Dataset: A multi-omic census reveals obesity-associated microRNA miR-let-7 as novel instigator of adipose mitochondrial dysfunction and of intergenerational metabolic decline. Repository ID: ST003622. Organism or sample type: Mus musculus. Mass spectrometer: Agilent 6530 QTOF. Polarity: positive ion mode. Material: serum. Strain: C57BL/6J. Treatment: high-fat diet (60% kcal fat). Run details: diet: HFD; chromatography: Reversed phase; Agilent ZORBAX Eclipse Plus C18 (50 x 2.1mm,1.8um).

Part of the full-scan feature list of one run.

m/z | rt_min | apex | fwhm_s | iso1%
178.061 | 1.10 | 6.9e2 | 5 | -
134.116 | 1.10 | 6.6e2 | 5 | -
507.952 | 1.10 | 3.1e3 | 3 | -
156.074 | 1.10 | 3.0e3 | 8 | -
258.111 | 1.10 | 2.9e3 | 6 | -
572.098 | 1.10 | 2.9e3 | 4 | 25
717.115 | 1.10 | 2.7e3 | 3 | 32
511.985 | 1.10 | 2.5e3 | 4 | -
490.004 | 1.10 | 1.9e3 | 4 | -
215.017 | 1.10 | 1.9e3 | 6 | -
695.130 | 1.10 | 1.6e3 | 4 | -
414.017 | 1.10 | 1.6e3 | 3 | -
533.965 | 1.10 | 1.5e3 | 3 | -
350.072 | 1.10 | 1.5e3 | 4 | -
170.032 | 1.10 | 1.5e3 | 4 | -
819.042 | 1.10 | 1.4e3 | 3 | 38
170.090 | 1.10 | 1.4e3 | 8 | -
523.927 | 1.10 | 1.1e3 | 2 | -
960.967 | 1.10 | 1.0e3 | 6 | 52
460.015 | 1.10 | 8.4e2 | 3 | -
158.041 | 1.10 | 8.4e2 | 3 | -
217.115 | 1.10 | 8.3e2 | 5 | -
517.050 | 1.10 | 8.3e2 | 2 | -
623.870 | 1.10 | 8.2e2 | 2 | -
569.930 | 1.10 | 7.3e2 | 2 | -
876.995 | 1.10 | 6.7e2 | 2 | -
841.013 | 1.10 | 6.6e2 | 2 | -
739.097 | 1.11 | 3.2e3 | 3 | -
761.077 | 1.11 | 2.5e3 | 2 | 29
465.149 | 1.11 | 1.4e3 | 3 | -
591.922 | 1.11 | 1.2e3 | 3 | -
539.032 | 1.11 | 8.5e2 | 3 | -
531.933 | 1.11 | 8.3e2 | 4 | -
881.021 | 1.11 | 8.1e2 | 2 | -
625.866 | 1.11 | 7.8e2 | 3 | -
645.853 | 1.11 | 6.8e2 | 2 | -
509.949 | 1.11 | 1.8e3 | 3 | -
465.970 | 1.11 | 1.7e3 | 2 | -
567.906 | 1.11 | 1.3e3 | 3 | -
529.936 | 1.11 | 1.3e3 | 3 | -
